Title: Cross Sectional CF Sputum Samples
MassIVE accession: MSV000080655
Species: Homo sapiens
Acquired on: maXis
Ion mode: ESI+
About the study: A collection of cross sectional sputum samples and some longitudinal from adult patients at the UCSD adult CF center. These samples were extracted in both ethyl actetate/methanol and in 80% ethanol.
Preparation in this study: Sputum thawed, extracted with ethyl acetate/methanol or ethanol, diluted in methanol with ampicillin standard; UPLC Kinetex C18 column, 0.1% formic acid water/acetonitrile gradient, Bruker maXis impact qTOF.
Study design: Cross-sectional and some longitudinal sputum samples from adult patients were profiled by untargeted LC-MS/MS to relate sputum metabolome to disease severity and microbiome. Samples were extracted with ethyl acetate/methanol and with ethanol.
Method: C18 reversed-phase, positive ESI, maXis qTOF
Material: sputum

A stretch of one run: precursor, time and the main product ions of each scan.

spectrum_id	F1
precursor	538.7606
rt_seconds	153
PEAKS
- 127.0862 : 32
- 129.0999 : 14
- 147.0744 : 37
- 155.0851 : 31
- 167.0353 : 14
- 182.0974 : 14
- 195.1152 : 33
- 214.1486 : 13
- 227.1019 : 22
- 243.1473 : 15
- 244.1259 : 100
- 252.1342 : 31
- 302.1478 : 14
- 303.9127 : 15
- 363.1579 : 14
- 420.2172 : 23
- 460.2247 : 13
- 477.2533 : 14
- 479.1858 : 17
- 534.2662 : 17
- 536.4950 : 16
- 537.2132 : 16

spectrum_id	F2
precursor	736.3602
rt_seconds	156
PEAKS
- 139.0840 : 13
- 197.1027 : 11
- 258.1068 : 11
- 275.1297 : 9
- 373.1861 : 9
- 412.1891 : 13
- 456.9594 : 12
- 469.2066 : 11
- 496.2649 : 11
- 565.1431 : 9
- 585.3052 : 13
- 599.3452 : 10
- 600.7428 : 14
- 608.3089 : 12
- 611.7261 : 11
- 612.3065 : 10
- 624.1840 : 10
- 644.2133 : 9
- 663.3244 : 12
- 672.3299 : 12
- 728.8345 : 10
- 736.3599 : 100

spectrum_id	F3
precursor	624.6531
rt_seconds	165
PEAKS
- 127.0838 : 41
- 155.0799 : 56
- 157.0968 : 100
- 185.0914 : 28
- 186.1245 : 16
- 195.1152 : 25
- 204.0832 : 16
- 244.1280 : 51
- 282.1458 : 25
- 346.1929 : 17
- 367.7073 : 17
- 380.2258 : 22
- 380.7035 : 25
- 437.7552 : 18
- 472.2130 : 16
- 472.2476 : 21
- 481.2342 : 16
- 523.2567 : 16
- 527.7362 : 18
- 585.6086 : 16
- 622.0264 : 43
- 623.0255 : 24

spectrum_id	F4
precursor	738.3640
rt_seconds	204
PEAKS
- 173.1302 : 7
- 183.1467 : 7
- 204.0965 : 7
- 207.1053 : 8
- 211.1426 : 11
- 310.2305 : 9
- 353.2078 : 8
- 423.2906 : 10
- 424.7140 : 7
- 434.2054 : 11
- 504.2968 : 8
- 505.1900 : 9
- 524.3094 : 7
- 528.3371 : 11
- 571.0569 : 7
- 609.3250 : 17
- 610.3313 : 13
- 623.2960 : 7
- 635.0086 : 8
- 720.3583 : 11
- 721.3604 : 10
- 738.3638 : 100

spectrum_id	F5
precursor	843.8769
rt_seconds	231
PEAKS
- 128.1193 : 18
- 131.1044 : 17
- 155.0742 : 18
- 183.1801 : 14
- 193.0934 : 16
- 225.0951 : 17
- 274.0954 : 21
- 310.1932 : 17
- 415.2398 : 15
- 489.2941 : 16
- 519.3849 : 17
- 581.2343 : 15
- 583.3113 : 15
- 642.3128 : 15
- 667.8533 : 15
- 741.4092 : 16
- 788.2942 : 17
- 829.4102 : 17
- 833.1299 : 19
- 839.3672 : 20
- 839.7646 : 14
- 843.8873 : 100

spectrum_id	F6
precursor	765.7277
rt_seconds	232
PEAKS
- 146.0621 : 11
- 181.2079 : 11
- 186.1706 : 13
- 189.0759 : 11
- 201.1225 : 13
- 227.1038 : 12
- 229.1544 : 100
- 229.2440 : 14
- 230.1573 : 24
- 327.1678 : 19
- 330.2216 : 11
- 355.1603 : 40
- 357.2141 : 19
- 375.6982 : 12
- 518.2032 : 12
- 567.2878 : 14
- 583.3140 : 30
- 584.3016 : 14
- 589.0822 : 12
- 652.4083 : 11
- 657.1085 : 12
- 752.4217 : 11

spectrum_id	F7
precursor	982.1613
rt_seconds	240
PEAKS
- 83.9423 : 14
- 168.0775 : 13
- 204.0836 : 12
- 230.1185 : 13
- 275.0866 : 15
- 279.1346 : 100
- 292.1011 : 17
- 297.1582 : 13
- 465.2322 : 12
- 466.0301 : 12
- 487.2197 : 16
- 501.7863 : 12
- 504.2422 : 58
- 564.2789 : 13
- 615.2322 : 13
- 657.2308 : 15
- 699.9110 : 15
- 785.9797 : 14
- 864.0814 : 13
- 871.3190 : 12
- 922.0076 : 29
- 982.1547 : 13

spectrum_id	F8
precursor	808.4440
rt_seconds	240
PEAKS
- 84.0425 : 14
- 136.0771 : 14
- 186.0749 : 13
- 187.0803 : 13
- 228.1689 : 15
- 229.1570 : 36
- 279.1341 : 15
- 282.1079 : 13
- 286.1752 : 100
- 287.1809 : 20
- 325.1692 : 14
- 366.1386 : 15
- 398.2498 : 13
- 460.1992 : 14
- 469.3705 : 13
- 506.5803 : 15
- 639.2483 : 17
- 680.7844 : 13
- 699.8900 : 14
- 703.3873 : 15
- 806.3344 : 15
- 808.4370 : 34

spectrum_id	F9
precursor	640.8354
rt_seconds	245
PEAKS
- 101.0791 : 16
- 146.0621 : 12
- 169.0919 : 10
- 176.0431 : 11
- 261.1339 : 10
- 263.1383 : 100
- 264.1395 : 27
- 265.0792 : 10
- 279.1328 : 20
- 280.1378 : 20
- 285.0773 : 14
- 285.1545 : 10
- 286.0549 : 10
- 323.1707 : 17
- 365.2186 : 10
- 376.1994 : 11
- 442.1449 : 11
- 446.7296 : 12
- 501.7820 : 10
- 504.2699 : 12
- 531.1028 : 10
- 533.3317 : 14

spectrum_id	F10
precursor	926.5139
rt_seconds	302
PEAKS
- 166.0272 : 10
- 167.0688 : 9
- 199.9767 : 10
- 203.0810 : 11
- 219.1356 : 11
- 249.9267 : 10
- 267.1334 : 9
- 302.1721 : 11
- 302.9571 : 8
- 452.2845 : 8
- 466.8244 : 9
- 478.5020 : 9
- 486.1421 : 10
- 619.9899 : 10
- 730.9296 : 9
- 810.5912 : 11
- 824.8309 : 9
- 878.6284 : 11
- 910.7960 : 9
- 922.0099 : 100
- 923.0121 : 52
- 924.0062 : 14

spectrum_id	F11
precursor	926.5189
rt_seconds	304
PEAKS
- 192.0893 : 9
- 200.2102 : 9
- 209.1082 : 9
- 213.0476 : 9
- 219.1345 : 15
- 230.1126 : 10
- 314.1377 : 10
- 324.1557 : 12
- 366.1843 : 11
- 478.0934 : 13
- 527.2068 : 9
- 627.7358 : 9
- 636.3167 : 9
- 739.3704 : 9
- 743.3433 : 9
- 777.7866 : 9
- 833.9281 : 9
- 891.1414 : 9
- 922.0085 : 100
- 923.0135 : 50
- 924.0075 : 15
- 925.0119 : 15

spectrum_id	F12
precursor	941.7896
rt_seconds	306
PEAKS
- 134.9996 : 100
- 168.0338 : 81
- 191.1181 : 70
- 212.1026 : 78
- 217.1556 : 57
- 269.1747 : 91
- 269.2040 : 60
- 386.0999 : 78
- 425.1522 : 61
- 427.2456 : 81
- 568.9451 : 55
- 616.8068 : 90
- 686.9036 : 64
- 703.1762 : 55
- 790.9987 : 64
- 798.9578 : 60
- 823.4333 : 66
- 845.9003 : 57
- 862.9664 : 88
- 868.8513 : 57
- 905.0942 : 60
- 940.0043 : 74

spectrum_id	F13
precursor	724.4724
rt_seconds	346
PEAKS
- 137.0752 : 11
- 170.1585 : 12
- 176.0641 : 14
- 283.1237 : 12
- 310.2716 : 12
- 314.2009 : 12
- 341.0155 : 13
- 343.9218 : 13
- 387.9258 : 12
- 411.7453 : 12
- 413.2432 : 13
- 424.0134 : 12
- 424.8652 : 13
- 437.1903 : 100
- 438.1887 : 32
- 464.2764 : 21
- 466.0858 : 11
- 469.2313 : 12
- 493.8778 : 14
- 543.8639 : 12
- 667.0164 : 13
- 668.3464 : 15

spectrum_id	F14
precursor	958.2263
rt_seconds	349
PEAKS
- 86.0947 : 9
- 125.8947 : 10
- 143.0792 : 9
- 158.0167 : 20
- 168.0389 : 10
- 187.1511 : 11
- 189.1252 : 9
- 215.1378 : 100
- 215.1691 : 21
- 216.1427 : 15
- 288.2952 : 8
- 346.2115 : 9
- 419.2396 : 10
- 420.2520 : 10
- 453.2914 : 8
- 498.3059 : 8
- 502.2409 : 11
- 504.1227 : 10
- 572.3212 : 10
- 575.3260 : 10
- 676.1142 : 8
- 724.5482 : 9

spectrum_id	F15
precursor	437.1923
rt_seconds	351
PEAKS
- 80.9479 : 9
- 86.0959 : 7
- 127.0751 : 7
- 130.0548 : 10
- 164.9275 : 7
- 177.0573 : 7
- 183.9988 : 6
- 209.0218 : 7
- 236.0120 : 7
- 237.0362 : 7
- 242.9272 : 10
- 276.0142 : 6
- 278.8783 : 6
- 302.9050 : 6
- 303.1216 : 8
- 304.1172 : 9
- 304.2593 : 6
- 319.7894 : 6
- 324.9075 : 9
- 395.1832 : 9
- 432.3058 : 7
- 437.1917 : 100

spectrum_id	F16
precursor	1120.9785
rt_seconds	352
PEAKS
- 130.1070 : 6
- 168.0620 : 5
- 191.9597 : 8
- 195.8628 : 9
- 215.1396 : 100
- 216.1410 : 14
- 217.1407 : 8
- 219.8558 : 6
- 232.0222 : 6
- 328.2252 : 11
- 358.1036 : 7
- 386.2088 : 6
- 428.2154 : 8
- 437.2301 : 7
- 492.3240 : 6
- 555.1080 : 8
- 675.4315 : 7
- 745.4146 : 5
- 874.0495 : 6
- 958.7274 : 6
- 961.1787 : 7
- 1115.6602 : 6

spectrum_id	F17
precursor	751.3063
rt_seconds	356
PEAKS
- 103.0486 : 13
- 110.0719 : 14
- 168.2013 : 12
- 170.1353 : 11
- 184.0812 : 14
- 190.0860 : 11
- 198.8147 : 12
- 247.9946 : 12
- 337.1017 : 17
- 339.0766 : 14
- 385.8146 : 12
- 406.1137 : 11
- 431.2610 : 14
- 437.1938 : 100
- 438.2003 : 48
- 459.1807 : 11
- 513.9854 : 12
- 521.0492 : 11
- 532.7581 : 13
- 565.8716 : 14
- 580.8799 : 12
- 609.8696 : 11

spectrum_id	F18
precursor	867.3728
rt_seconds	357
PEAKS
- 159.0931 : 9
- 204.0852 : 8
- 208.9502 : 9
- 216.0935 : 7
- 232.0467 : 9
- 270.9780 : 8
- 302.0203 : 8
- 314.8463 : 8
- 345.8049 : 8
- 354.9510 : 8
- 400.4849 : 9
- 422.0349 : 8
- 437.2009 : 17
- 438.1953 : 9
- 452.3694 : 9
- 453.1658 : 100
- 454.1706 : 46
- 454.2577 : 10
- 455.1633 : 19
- 455.2448 : 8
- 613.3654 : 8
- 726.7171 : 11

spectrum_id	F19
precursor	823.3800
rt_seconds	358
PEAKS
- 184.0719 : 33
- 185.0765 : 11
- 186.0867 : 15
- 203.1491 : 12
- 248.0072 : 12
- 254.1463 : 10
- 287.0949 : 11
- 300.1748 : 13
- 345.2174 : 11
- 394.0740 : 14
- 398.9111 : 11
- 408.1314 : 11
- 410.2788 : 11
- 411.2538 : 10
- 415.2141 : 11
- 437.1939 : 100
- 438.1953 : 46
- 439.1964 : 18
- 555.2679 : 14
- 649.1886 : 11
- 704.8323 : 11
- 776.9001 : 10

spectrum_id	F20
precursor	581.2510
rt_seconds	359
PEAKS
- 132.9845 : 12
- 165.1192 : 12
- 195.0848 : 10
- 234.0709 : 9
- 303.1221 : 9
- 308.9868 : 9
- 327.1261 : 10
- 349.0805 : 8
- 353.7461 : 10
- 356.1731 : 9
- 409.1722 : 9
- 412.9043 : 9
- 425.0050 : 9
- 430.9517 : 11
- 431.1746 : 9
- 431.8600 : 10
- 437.1932 : 100
- 438.1943 : 34
- 439.1364 : 8
- 461.9583 : 10
- 471.1642 : 8
- 487.0019 : 11

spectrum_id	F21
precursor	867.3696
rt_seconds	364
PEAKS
- 437.1947 : 5
- 453.1657 : 100
- 454.1678 : 29
- 455.1692 : 10
- 456.1688 : 4

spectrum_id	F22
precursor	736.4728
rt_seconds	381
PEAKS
- 168.0621 : 7
- 176.0695 : 6
- 184.0717 : 40
- 184.1204 : 7
- 186.0752 : 7
- 196.8630 : 6
- 219.0109 : 6
- 236.9905 : 6
- 303.1164 : 10
- 322.2865 : 7
- 327.1763 : 7
- 378.8724 : 6
- 392.0717 : 7
- 394.0660 : 8
- 436.6778 : 6
- 437.1926 : 100
- 437.2519 : 9
- 437.9326 : 7
- 438.1953 : 36
- 439.1945 : 6
- 453.1645 : 7
- 643.1599 : 6

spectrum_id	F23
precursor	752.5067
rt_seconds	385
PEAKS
- 87.0560 : 5
- 158.1117 : 5
- 257.2073 : 5
- 303.1183 : 6
- 337.1044 : 16
- 337.2583 : 6
- 338.1092 : 5
- 338.3002 : 33
- 339.3032 : 26
- 340.1061 : 5
- 340.3063 : 7
- 355.8505 : 5
- 367.9669 : 5
- 382.2721 : 5
- 437.1911 : 100
- 438.1930 : 33
- 439.1983 : 11
- 495.1559 : 5
- 495.3359 : 5
- 538.0941 : 5
- 612.2581 : 5
- 647.1793 : 6

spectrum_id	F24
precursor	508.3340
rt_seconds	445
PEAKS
- 95.0863 : 28
- 110.0823 : 28
- 135.0025 : 34
- 160.0322 : 24
- 162.0605 : 30
- 226.9362 : 27
- 249.9362 : 25
- 295.1502 : 27
- 298.3040 : 33
- 327.1936 : 27
- 333.9748 : 36
- 337.3318 : 24
- 342.3145 : 27
- 344.1801 : 28
- 346.2485 : 28
- 367.3203 : 32
- 368.3367 : 25
- 386.8540 : 27
- 427.5002 : 26
- 433.1663 : 27
- 506.4865 : 33
- 508.3276 : 100

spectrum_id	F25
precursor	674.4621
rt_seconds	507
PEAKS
- 107.1055 : 13
- 117.0942 : 11
- 130.8405 : 11
- 135.0024 : 16
- 161.0825 : 16
- 163.1097 : 19
- 184.0738 : 100
- 238.1118 : 11
- 267.1206 : 58
- 268.1239 : 32
- 268.2849 : 12
- 300.1540 : 12
- 323.1841 : 90
- 325.1892 : 11
- 349.2078 : 22
- 415.1766 : 35
- 416.1825 : 16
- 433.1809 : 29
- 471.2374 : 29
- 472.2413 : 12
- 489.2603 : 22
- 527.3005 : 39

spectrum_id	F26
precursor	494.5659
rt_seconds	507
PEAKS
- 89.0594 : 9
- 133.0830 : 12
- 135.0070 : 11
- 140.0894 : 7
- 150.9775 : 7
- 181.0501 : 9
- 184.0757 : 8
- 186.9037 : 7
- 240.2762 : 6
- 242.2824 : 10
- 283.1725 : 9
- 308.1031 : 9
- 322.3480 : 18
- 325.1836 : 10
- 340.3626 : 12
- 341.3609 : 6
- 387.0729 : 6
- 420.3130 : 8
- 430.2997 : 7
- 489.3470 : 6
- 492.6992 : 8
- 494.5644 : 100

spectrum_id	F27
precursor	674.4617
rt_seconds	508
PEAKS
- 184.0724 : 100
- 236.1280 : 13
- 237.1126 : 13
- 263.2356 : 13
- 267.1220 : 84
- 267.1754 : 16
- 268.1251 : 24
- 323.1842 : 94
- 324.1809 : 17
- 350.2249 : 14
- 415.1733 : 40
- 416.1808 : 27
- 433.1845 : 38
- 434.1892 : 17
- 471.2342 : 17
- 471.2774 : 14
- 489.2499 : 14
- 490.2505 : 17
- 498.2388 : 13
- 527.2944 : 25
- 528.2983 : 14
- 545.3135 : 18

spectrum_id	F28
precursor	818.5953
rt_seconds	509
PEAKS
- 104.1127 : 8
- 125.0040 : 9
- 146.9824 : 13
- 184.0730 : 100
- 185.0730 : 13
- 186.0864 : 8
- 216.9181 : 8
- 281.2669 : 7
- 339.2922 : 8
- 349.2109 : 8
- 402.8908 : 7
- 571.2558 : 8
- 633.5760 : 7
- 755.5436 : 9
- 757.5166 : 7
- 759.5210 : 14
- 762.5560 : 8
- 763.5791 : 7
- 815.6237 : 8
- 816.5815 : 11
- 816.6428 : 9
- 818.5938 : 24

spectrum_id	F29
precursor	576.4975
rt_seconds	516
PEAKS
- 63.0079 : 10
- 88.0752 : 9
- 96.0872 : 8
- 128.9533 : 9
- 166.9635 : 9
- 191.2307 : 9
- 215.1215 : 9
- 218.0735 : 8
- 219.1754 : 23
- 220.1784 : 8
- 221.1815 : 10
- 224.0139 : 9
- 230.1398 : 11
- 298.3101 : 100
- 298.3625 : 15
- 299.3168 : 23
- 300.3142 : 9
- 305.2118 : 8
- 315.0089 : 8
- 316.3212 : 18
- 383.2342 : 9
- 576.4995 : 75

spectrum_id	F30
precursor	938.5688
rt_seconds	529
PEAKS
- 192.1027 : 12
- 213.0878 : 14
- 220.1614 : 27
- 221.1687 : 17
- 236.1570 : 14
- 246.0352 : 13
- 250.1765 : 24
- 266.1754 : 16
- 362.2986 : 15
- 366.1342 : 16
- 421.7237 : 12
- 538.7203 : 14
- 553.2523 : 100
- 554.2560 : 42
- 709.5251 : 15
- 755.5615 : 15
- 759.5317 : 12
- 780.5737 : 16
- 782.5715 : 14
- 788.5499 : 14
- 794.5994 : 13
- 809.5624 : 13

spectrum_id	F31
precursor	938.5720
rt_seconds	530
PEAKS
- 141.0885 : 11
- 180.1048 : 12
- 193.1898 : 11
- 220.9150 : 15
- 236.1635 : 19
- 250.1758 : 15
- 251.1861 : 12
- 325.9972 : 11
- 362.2971 : 15
- 362.3401 : 11
- 365.2939 : 10
- 366.1265 : 10
- 406.2839 : 17
- 408.3048 : 10
- 409.2034 : 10
- 409.2717 : 14
- 409.3122 : 11
- 553.2567 : 100
- 554.2589 : 20
- 780.6594 : 10
- 808.5699 : 11
- 810.4821 : 11

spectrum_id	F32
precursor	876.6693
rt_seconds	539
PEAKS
- 125.0953 : 13
- 133.0831 : 25
- 146.9846 : 14
- 184.0723 : 100
- 185.0757 : 19
- 220.1716 : 13
- 234.1743 : 14
- 280.8474 : 12
- 406.3583 : 13
- 478.3371 : 13
- 575.5065 : 21
- 623.4995 : 18
- 752.5071 : 17
- 780.5599 : 21
- 806.5590 : 13
- 808.5698 : 17
- 810.5971 : 15
- 813.5793 : 16
- 817.5945 : 15
- 818.5897 : 13
- 872.6552 : 13
- 876.6823 : 15

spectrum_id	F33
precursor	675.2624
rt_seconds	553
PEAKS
- 133.0669 : 7
- 164.0455 : 11
- 182.9972 : 8
- 184.0741 : 22
- 185.0747 : 20
- 203.1008 : 8
- 225.1250 : 8
- 244.2677 : 7
- 309.2383 : 7
- 311.2586 : 8
- 330.1061 : 8
- 355.0146 : 9
- 356.9274 : 8
- 407.1448 : 37
- 408.1426 : 22
- 541.1555 : 7
- 562.2645 : 8
- 599.2238 : 8
- 623.2711 : 8
- 655.2859 : 9
- 673.2689 : 11
- 675.2640 : 100

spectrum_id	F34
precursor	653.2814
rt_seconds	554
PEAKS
- 99.0275 : 19
- 120.0054 : 20
- 174.9502 : 17
- 189.1662 : 16
- 226.9511 : 35
- 262.2437 : 22
- 264.2722 : 21
- 326.1992 : 17
- 329.0926 : 28
- 337.1026 : 17
- 385.1550 : 17
- 386.1544 : 19
- 409.0643 : 27
- 465.1209 : 23
- 465.2429 : 17
- 485.0754 : 20
- 541.1534 : 62
- 597.2195 : 100
- 598.2186 : 68
- 600.2178 : 16
- 638.3021 : 23
- 653.2797 : 34

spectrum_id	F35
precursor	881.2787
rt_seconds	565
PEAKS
- 85.0973 : 4
- 120.9524 : 5
- 172.1182 : 7
- 174.1073 : 8
- 184.0743 : 35
- 185.0775 : 4
- 244.9051 : 4
- 305.9815 : 11
- 322.0225 : 5
- 471.1053 : 100
- 472.1096 : 14
- 472.1469 : 8
- 473.1031 : 67
- 474.1043 : 10
- 475.1014 : 5
- 475.2853 : 4
- 603.5369 : 5
- 725.5492 : 6
- 810.5964 : 5
- 877.6956 : 5
- 878.6732 : 7
- 879.6951 : 9

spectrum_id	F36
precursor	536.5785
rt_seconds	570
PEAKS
- 88.0754 : 22
- 102.0019 : 13
- 116.0812 : 16
- 135.0002 : 12
- 151.0777 : 15
- 184.8900 : 15
- 216.9213 : 16
- 227.0620 : 16
- 238.0628 : 13
- 258.2797 : 12
- 264.2691 : 12
- 281.2868 : 12
- 282.2766 : 14
- 283.2679 : 12
- 284.2932 : 15
- 299.3075 : 15
- 300.3091 : 19
- 340.7883 : 12
- 370.3426 : 15
- 507.1356 : 14
- 533.3687 : 13
- 536.5712 : 100

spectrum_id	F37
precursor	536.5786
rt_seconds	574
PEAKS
- 102.0883 : 13
- 140.9047 : 10
- 149.1075 : 11
- 162.9931 : 10
- 165.1575 : 11
- 184.8877 : 13
- 213.0970 : 10
- 233.1684 : 11
- 245.1915 : 10
- 252.8739 : 13
- 254.2351 : 12
- 254.9297 : 10
- 277.2477 : 14
- 281.2926 : 16
- 282.2787 : 28
- 284.2926 : 10
- 406.2260 : 10
- 423.3018 : 13
- 431.8022 : 11
- 475.4197 : 11
- 499.3316 : 11
- 536.5715 : 100

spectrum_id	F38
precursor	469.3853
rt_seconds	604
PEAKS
- 96.9190 : 8
- 124.1298 : 7
- 156.9837 : 7
- 160.0320 : 10
- 184.8885 : 11
- 206.8946 : 8
- 212.1951 : 7
- 243.2929 : 8
- 260.8896 : 9
- 270.2679 : 7
- 271.3115 : 10
- 305.1475 : 8
- 314.0844 : 8
- 331.1634 : 8
- 345.3240 : 11
- 408.1951 : 8
- 417.2656 : 8
- 452.3349 : 9
- 455.2102 : 7
- 466.5303 : 9
- 467.5030 : 11
- 469.3829 : 100

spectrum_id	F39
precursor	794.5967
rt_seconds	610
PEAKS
- 125.0063 : 8
- 184.0726 : 100
- 185.0778 : 13
- 186.0757 : 8
- 221.1311 : 8
- 233.0287 : 8
- 269.8533 : 9
- 305.2867 : 8
- 332.1789 : 8
- 340.2892 : 8
- 605.5431 : 9
- 606.6239 : 8
- 667.4826 : 11
- 716.2936 : 8
- 725.5535 : 10
- 726.5577 : 11
- 733.5082 : 8
- 735.5392 : 21
- 736.5374 : 8
- 791.6272 : 10
- 792.5770 : 13
- 794.6036 : 17

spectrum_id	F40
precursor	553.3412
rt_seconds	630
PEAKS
- 143.1126 : 15
- 190.0204 : 14
- 190.9175 : 15
- 195.1182 : 13
- 216.9243 : 12
- 239.8945 : 12
- 261.2306 : 12
- 282.2746 : 13
- 282.3219 : 12
- 317.1115 : 16
- 346.8024 : 12
- 441.2189 : 35
- 442.2339 : 12
- 465.5201 : 12
- 497.2808 : 100
- 498.2783 : 75
- 498.3376 : 12
- 499.2938 : 17
- 538.3110 : 17
- 550.6248 : 57
- 551.3682 : 13
- 551.6293 : 20

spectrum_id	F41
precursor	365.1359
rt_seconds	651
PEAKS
- 80.9425 : 53
- 90.9755 : 76
- 96.0793 : 73
- 104.0092 : 67
- 105.0295 : 88
- 129.9845 : 65
- 162.9904 : 83
- 193.9844 : 57
- 195.9685 : 43
- 196.0993 : 68
- 245.0667 : 60
- 294.1604 : 100
- 312.1217 : 47
- 349.1469 : 39
- 365.1348 : 71

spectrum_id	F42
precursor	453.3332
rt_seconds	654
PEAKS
- 82.9453 : 12
- 90.9755 : 10
- 113.1251 : 10
- 120.0009 : 12
- 133.9810 : 10
- 135.0023 : 11
- 154.8094 : 11
- 168.0303 : 10
- 176.0641 : 10
- 187.0361 : 100
- 187.0787 : 12
- 200.9476 : 11
- 216.9253 : 13
- 247.0655 : 10
- 257.2676 : 12
- 282.2747 : 10
- 292.1556 : 12
- 296.3328 : 10
- 314.1585 : 10
- 354.2244 : 10
- 431.2483 : 12
- 450.5103 : 11

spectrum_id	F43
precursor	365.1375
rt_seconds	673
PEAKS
- 85.0991 : 54
- 135.0001 : 62
- 140.0634 : 41
- 149.0977 : 50
- 150.1043 : 65
- 151.0092 : 77
- 160.0723 : 56
- 161.0118 : 68
- 162.0571 : 100
- 184.8898 : 62
- 189.1142 : 62
- 195.9658 : 52
- 240.1621 : 49
- 240.3008 : 68
- 284.2823 : 72
- 285.2048 : 28
- 289.1766 : 33
- 305.1790 : 55
- 353.1777 : 43
- 363.2950 : 32

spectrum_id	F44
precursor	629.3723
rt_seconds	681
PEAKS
- 90.9756 : 6
- 162.0503 : 7
- 190.0366 : 6
- 194.0338 : 8
- 202.0454 : 6
- 226.9495 : 12
- 233.0063 : 7
- 253.7470 : 6
- 256.9108 : 6
- 258.8229 : 6
- 258.9508 : 6
- 265.1584 : 7
- 269.9872 : 6
- 274.1745 : 6
- 287.0172 : 6
- 287.2564 : 6
- 333.8076 : 6
- 357.1339 : 6
- 497.2767 : 7
- 497.9330 : 6
- 609.3933 : 7
- 629.3734 : 100

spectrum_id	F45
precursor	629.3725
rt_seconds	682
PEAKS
- 80.9461 : 11
- 90.9774 : 8
- 104.0113 : 9
- 127.1535 : 11
- 138.9247 : 9
- 158.9617 : 12
- 206.8931 : 9
- 208.8858 : 8
- 216.9208 : 20
- 226.9541 : 15
- 256.8915 : 8
- 292.2236 : 9
- 298.9633 : 9
- 313.2853 : 8
- 353.3644 : 9
- 365.7885 : 9
- 495.2881 : 12
- 497.2680 : 18
- 553.3293 : 13
- 563.4620 : 12
- 610.3896 : 9
- 629.3729 : 100

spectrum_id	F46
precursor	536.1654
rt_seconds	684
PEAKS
- 148.9012 : 26
- 215.0164 : 23
- 216.9203 : 39
- 226.9613 : 28
- 233.0257 : 65
- 234.0273 : 23
- 240.0945 : 25
- 262.2541 : 63
- 263.2558 : 22
- 281.2973 : 38
- 282.2821 : 25
- 283.2945 : 23
- 299.0605 : 100
- 299.3059 : 30
- 300.0641 : 55
- 301.0600 : 32
- 302.0754 : 27
- 344.9587 : 24
- 415.0334 : 46
- 417.0341 : 35
- 503.1077 : 44
- 533.3914 : 24

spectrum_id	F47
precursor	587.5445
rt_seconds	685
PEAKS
- 80.9498 : 11
- 82.9474 : 13
- 116.9932 : 11
- 132.9865 : 11
- 155.8080 : 17
- 176.0644 : 12
- 189.0269 : 13
- 196.0606 : 11
- 211.0359 : 12
- 216.9166 : 16
- 225.0745 : 12
- 226.9549 : 13
- 230.0554 : 11
- 233.0410 : 11
- 256.9206 : 14
- 293.0538 : 11
- 310.3196 : 11
- 312.3013 : 12
- 315.0369 : 12
- 385.2684 : 11
- 460.6603 : 11
- 587.5465 : 100

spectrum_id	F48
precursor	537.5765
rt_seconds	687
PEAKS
- 87.0448 : 36
- 119.1162 : 47
- 162.9980 : 30
- 175.0369 : 33
- 208.8925 : 30
- 216.9220 : 69
- 223.0596 : 31
- 241.0933 : 31
- 254.2868 : 43
- 274.8759 : 30
- 276.7875 : 32
- 281.0450 : 54
- 281.1369 : 30
- 281.2925 : 68
- 282.2856 : 66
- 284.9093 : 31
- 298.0017 : 30
- 299.3031 : 40
- 346.9662 : 30
- 416.0372 : 44
- 503.1055 : 44
- 537.5791 : 100

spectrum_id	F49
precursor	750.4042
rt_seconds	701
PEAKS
- 104.0051 : 11
- 158.9625 : 12
- 161.0395 : 11
- 175.1262 : 15
- 185.1411 : 11
- 186.8926 : 13
- 216.9234 : 12
- 218.0114 : 11
- 226.9493 : 17
- 279.9748 : 11
- 361.2693 : 13
- 364.2539 : 13
- 366.0012 : 12
- 392.3546 : 12
- 412.8483 : 18
- 447.8937 : 12
- 476.8287 : 14
- 518.7414 : 12
- 709.3813 : 100
- 710.3810 : 63
- 711.3771 : 46
- 712.3945 : 17

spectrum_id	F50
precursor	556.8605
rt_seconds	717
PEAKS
- 89.0632 : 36
- 125.1287 : 43
- 134.0135 : 36
- 158.9667 : 34
- 160.0298 : 36
- 175.0319 : 39
- 198.8597 : 34
- 206.9036 : 36
- 208.8871 : 35
- 216.9221 : 100
- 226.9488 : 77
- 233.0320 : 41
- 270.2848 : 47
- 286.9603 : 49
- 297.1381 : 34
- 310.8312 : 40
- 316.8426 : 36
- 323.0402 : 37
- 328.9228 : 36
- 372.8182 : 34
- 412.7793 : 37
- 508.5430 : 65

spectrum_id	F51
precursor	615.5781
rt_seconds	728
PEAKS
- 87.0466 : 14
- 90.9832 : 11
- 104.0093 : 12
- 133.0841 : 12
- 147.0199 : 12
- 148.9326 : 12
- 149.9949 : 14
- 170.0781 : 12
- 192.9581 : 11
- 210.0607 : 13
- 216.9245 : 33
- 218.9196 : 19
- 225.8921 : 12
- 226.9493 : 36
- 227.1218 : 12
- 272.8725 : 12
- 276.0340 : 12
- 339.1057 : 11
- 350.9397 : 11
- 499.7711 : 11
- 613.4584 : 12
- 615.5764 : 100

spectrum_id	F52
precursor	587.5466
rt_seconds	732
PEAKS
- 75.0429 : 7
- 80.9509 : 9
- 90.9784 : 8
- 132.9864 : 8
- 134.0200 : 8
- 158.9623 : 9
- 161.0595 : 9
- 162.9394 : 8
- 164.9247 : 8
- 184.8907 : 8
- 206.8801 : 7
- 226.8817 : 9
- 250.1337 : 9
- 256.8147 : 7
- 273.0001 : 7
- 280.9832 : 7
- 284.3321 : 9
- 337.9639 : 7
- 364.3332 : 8
- 420.4915 : 7
- 466.5357 : 9
- 587.5479 : 100

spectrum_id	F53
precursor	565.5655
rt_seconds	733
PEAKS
- 72.0815 : 15
- 90.9792 : 14
- 123.0424 : 15
- 139.0463 : 15
- 158.9660 : 27
- 160.9334 : 17
- 196.8777 : 14
- 215.0480 : 15
- 234.0307 : 15
- 246.0725 : 14
- 251.0084 : 14
- 254.2407 : 15
- 260.9407 : 13
- 282.2767 : 74
- 284.1946 : 16
- 299.3048 : 34
- 310.3108 : 100
- 311.3133 : 37
- 328.3360 : 18
- 362.1509 : 18
- 397.4145 : 16
- 536.6226 : 15

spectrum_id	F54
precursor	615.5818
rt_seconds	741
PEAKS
- 150.9755 : 14
- 158.9657 : 23
- 162.0483 : 12
- 162.9961 : 12
- 205.1151 : 13
- 216.9232 : 36
- 218.9183 : 20
- 226.9505 : 12
- 268.9993 : 19
- 285.0020 : 16
- 287.0076 : 18
- 300.0620 : 32
- 301.0576 : 25
- 310.8354 : 12
- 346.9750 : 21
- 347.9705 : 18
- 356.0652 : 18
- 357.0672 : 29
- 358.0710 : 19
- 359.0689 : 13
- 375.0773 : 21
- 615.5815 : 100

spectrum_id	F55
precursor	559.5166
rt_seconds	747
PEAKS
- 89.0585 : 12
- 90.9778 : 13
- 147.0122 : 18
- 158.9629 : 10
- 162.0226 : 10
- 190.0258 : 10
- 195.9688 : 11
- 198.8633 : 11
- 200.0247 : 11
- 200.8606 : 10
- 216.9223 : 17
- 218.9225 : 12
- 221.9124 : 11
- 244.9643 : 10
- 256.8122 : 10
- 277.8870 : 10
- 303.0057 : 9
- 314.1730 : 11
- 322.0298 : 9
- 376.1033 : 9
- 478.2849 : 9
- 559.5208 : 100

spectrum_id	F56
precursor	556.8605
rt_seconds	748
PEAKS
- 80.9507 : 55
- 95.0902 : 60
- 150.0874 : 57
- 175.0135 : 50
- 176.0644 : 52
- 216.9184 : 75
- 218.9239 : 59
- 223.8831 : 48
- 226.9517 : 100
- 233.0213 : 52
- 260.9929 : 69
- 305.9334 : 53
- 312.2416 : 50
- 347.1186 : 55
- 352.8991 : 70
- 425.0133 : 53
- 444.9503 : 55
- 508.5380 : 85
- 510.5460 : 50
- 527.1068 : 57
- 554.4189 : 98
- 554.5563 : 69

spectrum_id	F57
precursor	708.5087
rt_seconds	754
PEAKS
- 140.9754 : 14
- 147.0102 : 14
- 158.9730 : 15
- 184.0687 : 16
- 199.2044 : 14
- 233.0196 : 15
- 263.8425 : 17
- 371.1577 : 14
- 377.8978 : 14
- 381.8847 : 14
- 383.0316 : 16
- 400.9980 : 14
- 495.2681 : 51
- 551.3297 : 92
- 552.3301 : 56
- 553.3383 : 16
- 607.3900 : 83
- 608.3906 : 71
- 662.2347 : 15
- 663.4547 : 100
- 664.4558 : 46
- 664.7694 : 16

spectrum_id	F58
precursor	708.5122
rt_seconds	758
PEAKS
- 184.0724 : 12
- 329.9366 : 5
- 343.8632 : 5
- 439.1996 : 8
- 445.9824 : 4
- 495.2669 : 48
- 496.2686 : 16
- 497.2701 : 5
- 551.3268 : 100
- 552.3312 : 32
- 553.3290 : 12
- 554.3297 : 4
- 583.4221 : 5
- 607.3911 : 88
- 608.3900 : 62
- 609.3927 : 11
- 663.1820 : 4
- 663.4543 : 99
- 663.5411 : 4
- 664.4556 : 38
- 665.4608 : 16
- 708.5118 : 10
